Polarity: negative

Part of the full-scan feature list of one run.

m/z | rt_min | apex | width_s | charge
135.920 | 0.95 | 8.2e1 | 3 | -
436.036 | 0.96 | 8.2e2 | 3 | -
819.142 | 0.96 | 5.2e2 | 3 | 1
337.074 | 0.96 | 3.9e2 | 3 | -
209.063 | 0.96 | 3.1e2 | 3 | -
179.054 | 0.96 | 2.4e2 | 2 | -
342.111 | 0.96 | 2.2e2 | 2 | 1
643.167 | 0.96 | 2.0e2 | 3 | 1
323.029 | 0.96 | 1.4e2 | 4 | -
232.893 | 0.96 | 1.4e2 | 5 | -
913.259 | 0.96 | 1.1e2 | 2 | -
113.031 | 0.96 | 9.4e1 | 2 | -
653.063 | 0.96 | 7.3e1 | 2 | -
737.050 | 0.96 | 7.2e1 | 4 | -
540.049 | 0.96 | 2.9e2 | 3 | -
115.001 | 0.96 | 2.8e2 | 6 | -
575.010 | 0.96 | 2.4e2 | 5 | -
438.040 | 0.96 | 1.5e2 | 4 | -
760.074 | 0.96 | 1.1e2 | 3 | -
133.013 | 0.98 | 2.5e2 | 8 | -
566.045 | 1.01 | 1.1e2 | 9 | -
523.960 | 1.02 | 2.0e2 | 14 | 1
422.025 | 1.30 | 1.3e2 | 4 | -
346.053 | 1.33 | 8.6e1 | 4 | -
359.023 | 1.43 | 4.4e2 | 7 | -
799.989 | 1.43 | 8.0e1 | 6 | -
829.985 | 1.44 | 7.6e1 | 7 | -
786.022 | 1.45 | 1.3e2 | 12 | -
1054.152 | 1.45 | 1.6e2 | 8 | 1
1085.167 | 1.45 | 9.5e1 | 9 | -
748.027 | 1.46 | 1.2e2 | 9 | -
666.068 | 1.46 | 7.2e1 | 4 | 1
306.074 | 1.47 | 3.0e2 | 9 | -
733.073 | 1.47 | 1.3e2 | 7 | 1
748.037 | 1.47 | 1.1e2 | 6 | 1
272.088 | 1.48 | 1.0e2 | 6 | -
467.993 | 1.49 | 9.4e1 | 12 | -
1084.162 | 1.51 | 2.3e2 | 9 | -
1086.164 | 1.51 | 9.4e1 | 8 | -
1051.150 | 1.54 | 1.2e2 | 5 | 1
801.029 | 1.54 | 7.4e1 | 5 | -
436.039 | 1.62 | 4.9e2 | 7 | 1
755.014 | 1.62 | 1.5e2 | 11 | -
438.028 | 1.64 | 1.0e2 | 6 | -
771.024 | 1.67 | 7.9e1 | 10 | -
358.010 | 1.68 | 2.6e3 | 22 | -
360.022 | 1.68 | 6.1e2 | 13 | 1
785.024 | 1.68 | 5.2e2 | 23 | 1
1192.049 | 1.68 | 9.4e1 | 8 | 1
799.986 | 1.69 | 2.4e2 | 9 | -
769.053 | 1.69 | 9.3e1 | 5 | -
359.026 | 1.70 | 7.3e2 | 11 | -
274.988 | 1.70 | 1.2e2 | 13 | -
1189.031 | 1.70 | 1.0e2 | 7 | -
259.012 | 1.71 | 1.8e2 | 10 | -
1190.042 | 1.71 | 1.7e2 | 8 | 1
467.994 | 1.71 | 1.6e2 | 6 | -
1219.054 | 1.71 | 1.3e2 | 5 | -
332.011 | 1.71 | 1.2e2 | 11 | -
816.032 | 1.72 | 2.3e2 | 11 | -
1220.049 | 1.72 | 1.7e2 | 7 | 1
801.021 | 1.72 | 1.4e2 | 8 | -
388.012 | 1.72 | 3.4e3 | 38 | -
389.034 | 1.72 | 1.5e3 | 25 | -
799.060 | 1.72 | 1.2e2 | 11 | -
274.991 | 1.72 | 1.1e2 | 8 | -
390.032 | 1.73 | 1.3e3 | 27 | 1
815.033 | 1.73 | 7.1e2 | 10 | 1
829.990 | 1.73 | 3.2e2 | 8 | 1
777.078 | 1.73 | 1.6e2 | 6 | 1
146.028 | 1.73 | 7.4e1 | 8 | -
402.054 | 1.83 | 9.2e1 | 4 | -
763.208 | 1.87 | 1.9e2 | 3 | 1
427.148 | 1.89 | 1.1e2 | 4 | 1
611.138 | 1.89 | 1.7e3 | 4 | 1
665.059 | 1.89 | 2.1e2 | 4 | 1
664.053 | 1.89 | 1.6e2 | 5 | -
649.093 | 1.89 | 9.5e1 | 4 | 1
306.077 | 1.89 | 7.5e1 | 4 | -
344.034 | 1.89 | 7.2e1 | 5 | -
513.145 | 1.90 | 1.6e2 | 6 | 1
763.212 | 1.98 | 1.9e2 | 4 | 1
515.157 | 1.98 | 1.2e2 | 4 | -
645.188 | 1.98 | 1.0e2 | 4 | 1
450.050 | 2.00 | 1.4e3 | 4 | 1
647.200 | 2.01 | 1.6e2 | 4 | -
386.056 | 2.01 | 8.4e1 | 3 | -
685.181 | 2.05 | 1.3e2 | 3 | -
645.185 | 2.10 | 9.0e1 | 4 | 1
402.045 | 2.11 | 1.4e3 | 3 | -
403.055 | 2.12 | 2.5e2 | 4 | -
404.049 | 2.12 | 2.2e2 | 4 | 1
340.126 | 2.19 | 1.1e2 | 3 | -
436.041 | 2.19 | 7.6e1 | 5 | -
303.072 | 2.22 | 1.1e2 | 2 | -
689.079 | 2.24 | 9.5e1 | 2 | -
785.045 | 2.25 | 1.7e2 | 6 | -
371.993 | 2.26 | 4.1e3 | 4 | -
768.077 | 2.26 | 1.1e2 | 6 | -
1170.066 | 2.26 | 7.5e1 | 5 | -
373.020 | 2.27 | 3.5e3 | 4 | -
1198.096 | 2.27 | 1.7e2 | 3 | -
195.032 | 2.27 | 1.6e2 | 5 | -
895.971 | 2.27 | 1.2e2 | 5 | -
1544.117 | 2.27 | 1.1e2 | 3 | 1
1156.081 | 2.27 | 1.0e2 | 5 | -
194.012 | 2.27 | 8.2e1 | 4 | -
451.994 | 2.27 | 3.7e3 | 3 | 1
745.085 | 2.27 | 3.4e3 | 3 | 1
374.023 | 2.27 | 3.4e3 | 4 | 1
372.631 | 2.27 | 2.6e3 | 4 | -
372.488 | 2.27 | 2.3e3 | 4 | -
372.325 | 2.27 | 1.2e3 | 3 | -
825.045 | 2.27 | 1.1e3 | 3 | 1
130.031 | 2.27 | 7.0e2 | 4 | 1
259.009 | 2.27 | 6.7e2 | 4 | -
665.133 | 2.27 | 5.9e2 | 4 | 1
373.261 | 2.27 | 3.4e2 | 3 | -
1118.142 | 2.27 | 3.3e2 | 3 | 1
531.956 | 2.27 | 3.1e2 | 3 | -
374.597 | 2.27 | 3.0e2 | 3 | -
905.002 | 2.27 | 2.1e2 | 3 | 1
373.607 | 2.27 | 1.6e2 | 3 | -
877.960 | 2.27 | 1.4e2 | 4 | -
878.969 | 2.27 | 1.4e2 | 3 | 1
227.022 | 2.27 | 1.4e2 | 4 | -
320.958 | 2.27 | 1.2e2 | 4 | -
614.052 | 2.27 | 1.1e2 | 2 | -
749.086 | 2.27 | 9.1e1 | 4 | -
879.959 | 2.27 | 7.5e1 | 4 | 1
1172.058 | 2.28 | 1.2e3 | 5 | 1
1171.055 | 2.28 | 8.4e2 | 5 | -
274.988 | 2.28 | 3.7e2 | 5 | 1
241.002 | 2.28 | 3.1e2 | 4 | 1
290.984 | 2.28 | 2.1e2 | 4 | 1
1142.101 | 2.28 | 1.6e2 | 5 | 1
534.094 | 2.28 | 1.4e2 | 4 | 1
1180.056 | 2.28 | 1.3e2 | 4 | 1
292.086 | 2.28 | 1.1e2 | 5 | -
896.976 | 2.28 | 1.1e2 | 6 | 1
796.001 | 2.28 | 9.6e1 | 6 | -
1251.030 | 2.28 | 7.7e1 | 4 | -
797.999 | 2.30 | 1.3e3 | 5 | 1
783.045 | 2.30 | 4.7e2 | 6 | 1
769.053 | 2.30 | 3.4e2 | 6 | 1
767.072 | 2.30 | 3.2e2 | 7 | -
718.044 | 2.31 | 2.5e2 | 6 | -
1282.212 | 2.31 | 2.0e2 | 2 | -
909.160 | 2.32 | 3.0e2 | 2 | -
911.160 | 2.32 | 7.3e1 | 2 | -
536.109 | 2.33 | 1.4e2 | 4 | -
248.846 | 2.33 | 7.7e1 | 4 | -
470.960 | 2.34 | 1.6e2 | 5 | 1
418.084 | 2.38 | 2.4e2 | 3 | 1
464.068 | 2.39 | 6.7e2 | 4 | 1
208.062 | 2.42 | 1.2e2 | 4 | -
179.036 | 2.43 | 2.7e2 | 3 | -
341.088 | 2.44 | 4.9e2 | 3 | -
404.068 | 2.45 | 1.1e2 | 3 | -
303.071 | 2.46 | 1.6e2 | 3 | -
466.051 | 2.51 | 8.5e1 | 3 | -
450.058 | 2.52 | 1.8e2 | 2 | 1
374.045 | 2.54 | 1.0e2 | 5 | -
463.047 | 2.57 | 1.8e2 | 4 | -
406.029 | 2.57 | 1.5e2 | 3 | -
477.028 | 2.57 | 1.4e2 | 4 | -
164.071 | 2.57 | 8.0e1 | 4 | -
479.039 | 2.58 | 1.7e2 | 4 | 1
477.024 | 2.58 | 1.5e2 | 4 | -
316.074 | 2.66 | 3.6e2 | 4 | 1
684.059 | 2.66 | 2.0e2 | 3 | -
413.989 | 2.66 | 1.0e2 | 4 | -
374.054 | 2.67 | 2.9e2 | 2 | 1
414.990 | 2.67 | 1.4e2 | 4 | -
466.053 | 2.68 | 1.6e2 | 4 | -
450.054 | 2.69 | 4.9e2 | 3 | 1
138.054 | 2.77 | 7.2e1 | 3 | -
384.042 | 2.79 | 7.5e1 | 3 | -
504.087 | 2.79 | 7.1e1 | 4 | -
572.082 | 2.83 | 7.5e1 | 2 | -
479.087 | 2.86 | 6.7e2 | 3 | -
480.083 | 2.86 | 6.2e2 | 3 | 1
577.004 | 2.87 | 1.0e2 | 3 | -
414.087 | 2.87 | 8.0e1 | 4 | -
387.055 | 2.97 | 1.3e3 | 3 | -
388.053 | 2.97 | 9.3e2 | 4 | 1
727.190 | 2.97 | 2.1e2 | 3 | -
826.036 | 2.97 | 2.1e2 | 2 | 1
484.975 | 2.97 | 2.1e2 | 3 | -
795.099 | 2.97 | 1.1e2 | 3 | -
421.050 | 3.12 | 9.9e2 | 3 | -
422.043 | 3.12 | 9.9e2 | 3 | 1
436.039 | 3.13 | 5.8e2 | 4 | 1
518.964 | 3.13 | 2.0e2 | 3 | -
508.099 | 3.14 | 1.8e2 | 3 | 1
418.082 | 3.15 | 9.7e1 | 3 | -
323.135 | 3.15 | 3.1e2 | 3 | 1
285.061 | 3.20 | 9.5e1 | 4 | -
161.082 | 3.22 | 1.2e2 | 3 | -
371.099 | 3.22 | 7.2e1 | 5 | -
267.091 | 3.27 | 7.5e1 | 4 | -
551.178 | 3.31 | 1.2e2 | 3 | -
591.023 | 3.37 | 1.7e2 | 3 | 1
494.099 | 3.38 | 1.8e3 | 3 | -
496.104 | 3.38 | 1.3e2 | 4 | -
940.162 | 3.39 | 3.5e2 | 2 | 1
428.104 | 3.39 | 2.6e2 | 3 | 1
993.079 | 3.39 | 2.1e2 | 3 | 1
572.061 | 3.39 | 1.2e2 | 3 | -
1441.153 | 3.39 | 8.2e1 | 2 | -
448.046 | 3.40 | 2.9e3 | 4 | -
449.034 | 3.40 | 2.0e3 | 4 | -
388.071 | 3.40 | 6.3e2 | 3 | -
447.686 | 3.40 | 6.1e2 | 2 | -
815.154 | 3.40 | 4.4e2 | 3 | -
948.024 | 3.40 | 4.2e2 | 3 | 1
450.050 | 3.40 | 3.9e2 | 4 | -
895.114 | 3.40 | 3.2e2 | 3 | 1
447.551 | 3.40 | 2.8e2 | 2 | -
479.045 | 3.40 | 2.7e2 | 4 | 1
527.010 | 3.40 | 2.1e2 | 3 | -
917.097 | 3.40 | 1.7e2 | 3 | 1
463.054 | 3.40 | 1.1e2 | 4 | -
817.161 | 3.40 | 1.0e2 | 3 | -
933.072 | 3.40 | 9.0e1 | 3 | -
259.016 | 3.40 | 8.9e1 | 4 | -
248.846 | 3.40 | 8.0e1 | 3 | -
290.984 | 3.40 | 7.9e1 | 4 | -
1396.094 | 3.40 | 7.7e1 | 2 | 1
451.052 | 3.43 | 2.2e2 | 6 | 1
137.019 | 3.43 | 1.2e2 | 2 | -
223.059 | 3.44 | 5.9e2 | 3 | -
388.075 | 3.52 | 2.1e2 | 3 | -
755.206 | 3.56 | 1.2e2 | 3 | 1
508.099 | 3.70 | 1.3e2 | 4 | -
223.059 | 3.73 | 7.9e1 | 4 | -
771.196 | 3.74 | 3.5e2 | 3 | -
1133.295 | 3.74 | 9.5e1 | 2 | -
739.205 | 3.75 | 2.0e3 | 3 | 1
839.131 | 3.75 | 8.8e1 | 3 | -
838.136 | 3.75 | 8.0e1 | 4 | -
1085.306 | 3.75 | 7.8e1 | 2 | -
443.995 | 3.75 | 7.4e1 | 3 | 1
435.064 | 3.79 | 9.6e2 | 3 | -
436.059 | 3.79 | 9.6e2 | 3 | -
451.066 | 3.79 | 1.4e2 | 4 | -
450.053 | 3.80 | 6.5e2 | 5 | -
532.978 | 3.80 | 1.5e2 | 4 | -
452.055 | 3.80 | 1.3e2 | 3 | -
438.058 | 3.80 | 8.8e1 | 3 | -
422.049 | 3.81 | 1.7e3 | 3 | -
423.062 | 3.81 | 3.7e2 | 2 | -
424.057 | 3.81 | 2.7e2 | 3 | -
862.126 | 3.82 | 7.2e1 | 4 | -
870.165 | 3.83 | 1.2e2 | 4 | -
869.148 | 3.83 | 7.3e1 | 5 | -
385.090 | 3.84 | 4.3e3 | 2 | -
386.111 | 3.84 | 1.7e3 | 3 | -
205.042 | 3.84 | 1.5e3 | 3 | -
223.056 | 3.84 | 1.3e3 | 3 | -
824.143 | 3.84 | 8.4e2 | 3 | 1
1210.272 | 3.84 | 6.1e2 | 2 | 1
771.231 | 3.84 | 5.1e2 | 2 | 1
871.157 | 3.84 | 4.1e2 | 3 | 1
387.122 | 3.84 | 4.0e2 | 4 | 1
190.024 | 3.84 | 3.9e2 | 4 | -
206.055 | 3.84 | 3.2e2 | 4 | 1
265.071 | 3.84 | 2.7e2 | 3 | 1
164.046 | 3.84 | 2.6e2 | 4 | 1
325.092 | 3.84 | 2.6e2 | 3 | 1
224.065 | 3.84 | 2.3e2 | 4 | -
769.219 | 3.84 | 2.2e2 | 2 | 1
1596.400 | 3.84 | 1.5e2 | 2 | -
248.066 | 3.84 | 1.3e2 | 4 | -
295.084 | 3.84 | 1.3e2 | 3 | -
607.165 | 3.84 | 1.1e2 | 2 | -
795.189 | 3.84 | 1.1e2 | 3 | -
221.082 | 3.84 | 8.8e1 | 4 | -
473.093 | 3.84 | 8.2e1 | 4 | -
501.083 | 3.84 | 8.1e1 | 4 | -
551.177 | 3.85 | 1.6e2 | 5 | 1
860.117 | 3.85 | 1.2e2 | 4 | -
427.107 | 3.85 | 1.0e2 | 4 | -
520.984 | 3.85 | 8.8e1 | 4 | -
509.985 | 3.85 | 8.5e1 | 6 | -
756.149 | 3.85 | 7.8e1 | 4 | -
879.157 | 3.85 | 7.6e1 | 2 | -
179.069 | 3.85 | 7.4e1 | 5 | -
530.035 | 3.86 | 4.1e2 | 5 | -
531.040 | 3.86 | 2.4e2 | 5 | -
485.036 | 3.86 | 7.5e1 | 3 | -
593.152 | 3.87 | 1.2e2 | 2 | -
431.195 | 3.87 | 8.5e1 | 3 | -
468.149 | 3.88 | 1.4e2 | 4 | 1
233.070 | 3.88 | 1.1e2 | 3 | -
232.072 | 3.89 | 2.2e2 | 3 | -
480.069 | 3.92 | 2.1e2 | 3 | -
575.979 | 3.92 | 1.9e2 | 3 | -
493.061 | 3.92 | 1.8e2 | 3 | -
478.056 | 3.92 | 1.7e3 | 2 | -
479.058 | 3.92 | 1.2e3 | 3 | -
481.056 | 3.92 | 3.2e2 | 6 | 1
509.052 | 3.92 | 2.3e2 | 4 | -
873.162 | 3.92 | 2.2e2 | 3 | -
875.168 | 3.92 | 1.1e2 | 3 | 1
1008.043 | 3.92 | 7.5e1 | 3 | -
861.165 | 3.93 | 1.1e2 | 3 | -
481.061 | 3.94 | 3.1e2 | 6 | 1
506.120 | 3.95 | 1.1e2 | 3 | -
389.122 | 3.96 | 1.9e2 | 4 | 1
551.173 | 3.96 | 1.2e2 | 3 | -
485.039 | 3.97 | 7.9e1 | 4 | -
755.198 | 3.98 | 3.1e3 | 3 | 1
385.104 | 3.98 | 1.9e3 | 2 | -
205.048 | 3.98 | 6.0e2 | 3 | -
386.116 | 3.98 | 5.0e2 | 3 | -
223.060 | 3.98 | 4.8e2 | 4 | 1
824.147 | 3.98 | 2.7e2 | 2 | 1
247.061 | 3.98 | 2.2e2 | 3 | -
609.145 | 3.98 | 2.0e2 | 4 | -
190.027 | 3.98 | 1.2e2 | 3 | -
387.124 | 3.98 | 1.1e2 | 3 | -
206.056 | 3.98 | 8.9e1 | 2 | -
164.048 | 3.98 | 8.6e1 | 3 | -
474.002 | 3.98 | 8.3e1 | 3 | -
519.183 | 3.99 | 2.0e2 | 2 | -
854.141 | 3.99 | 8.1e1 | 3 | 1
808.109 | 3.99 | 7.5e1 | 4 | -
809.129 | 3.99 | 7.3e1 | 3 | -
681.243 | 4.00 | 1.8e2 | 4 | -
431.191 | 4.03 | 4.3e2 | 3 | 1
352.103 | 4.03 | 7.0e1 | 3 | -
193.050 | 4.03 | 8.6e1 | 4 | -
369.081 | 4.04 | 3.7e2 | 4 | 1
339.111 | 4.05 | 1.3e2 | 3 | -
648.157 | 4.15 | 8.3e1 | 4 | 2
1341.339 | 4.15 | 8.1e1 | 5 | 1
460.129 | 4.16 | 7.9e1 | 3 | -
369.083 | 4.17 | 1.8e2 | 4 | -
352.104 | 4.17 | 1.3e2 | 3 | -
513.206 | 4.20 | 8.2e1 | 4 | -
769.201 | 4.21 | 7.4e1 | 2 | -
593.145 | 4.26 | 1.6e3 | 4 | 1
402.086 | 4.27 | 8.9e2 | 4 | 1
322.093 | 4.27 | 8.5e1 | 3 | -
420.033 | 4.28 | 1.1e2 | 4 | -
235.118 | 4.29 | 8.0e1 | 3 | -
753.225 | 4.37 | 1.5e2 | 2 | 1
475.168 | 4.39 | 7.1e1 | 3 | -
402.088 | 4.40 | 4.7e2 | 3 | 1
797.323 | 4.46 | 2.9e2 | 4 | 1
617.251 | 4.46 | 1.0e2 | 3 | 1
829.312 | 4.46 | 7.0e1 | 3 | -
813.324 | 4.47 | 1.8e2 | 5 | 1
477.043 | 4.51 | 4.1e3 | 2 | -
478.058 | 4.51 | 1.2e3 | 2 | -
480.063 | 4.51 | 5.4e2 | 3 | 1
575.979 | 4.51 | 2.0e2 | 4 | -
955.134 | 4.51 | 8.9e1 | 2 | -
446.039 | 4.52 | 1.5e3 | 3 | -
447.049 | 4.52 | 1.1e3 | 3 | -
479.060 | 4.52 | 9.1e2 | 4 | -
1008.051 | 4.52 | 1.1e2 | 2 | -
448.067 | 4.52 | 1.9e3 | 3 | 1
509.049 | 4.52 | 1.5e2 | 2 | -
464.071 | 4.53 | 3.9e2 | 4 | 1
431.190 | 4.57 | 2.7e2 | 3 | -
530.105 | 4.57 | 1.4e2 | 4 | -
577.149 | 4.61 | 2.5e3 | 4 | 1
676.074 | 4.61 | 1.7e2 | 4 | -
677.081 | 4.61 | 1.2e2 | 3 | -
385.115 | 4.65 | 1.7e2 | 4 | -
611.192 | 4.65 | 8.4e1 | 4 | 1
565.190 | 4.66 | 1.3e2 | 3 | 1
521.199 | 4.68 | 1.2e2 | 4 | 1
329.140 | 4.70 | 1.3e2 | 4 | -
781.291 | 4.71 | 1.2e2 | 3 | 1
594.092 | 4.79 | 7.7e2 | 5 | -
341.121 | 4.79 | 3.6e2 | 4 | -
595.103 | 4.79 | 2.2e2 | 3 | -
596.093 | 4.79 | 1.3e2 | 4 | -
593.090 | 4.80 | 7.8e1 | 3 | -
562.066 | 4.80 | 7.6e1 | 3 | -
389.124 | 4.81 | 1.3e2 | 3 | -
483.993 | 4.88 | 2.4e2 | 6 | -
703.108 | 4.89 | 5.4e2 | 4 | 1
463.936 | 4.89 | 1.6e2 | 9 | -
396.966 | 4.89 | 9.0e1 | 8 | -
732.056 | 4.90 | 2.5e3 | 4 | 1
224.063 | 4.90 | 7.8e2 | 5 | -
438.983 | 4.90 | 5.2e2 | 5 | 1
731.060 | 4.90 | 4.0e2 | 2 | -
741.061 | 4.90 | 2.4e2 | 4 | 1
436.964 | 4.90 | 2.2e2 | 5 | 1
149.023 | 4.90 | 1.9e2 | 5 | 1
728.065 | 4.90 | 1.6e2 | 5 | 1
392.972 | 4.90 | 1.6e2 | 8 | -
737.071 | 4.90 | 1.3e2 | 4 | 1
702.119 | 4.90 | 1.2e2 | 5 | -
309.100 | 4.90 | 1.0e2 | 4 | 1
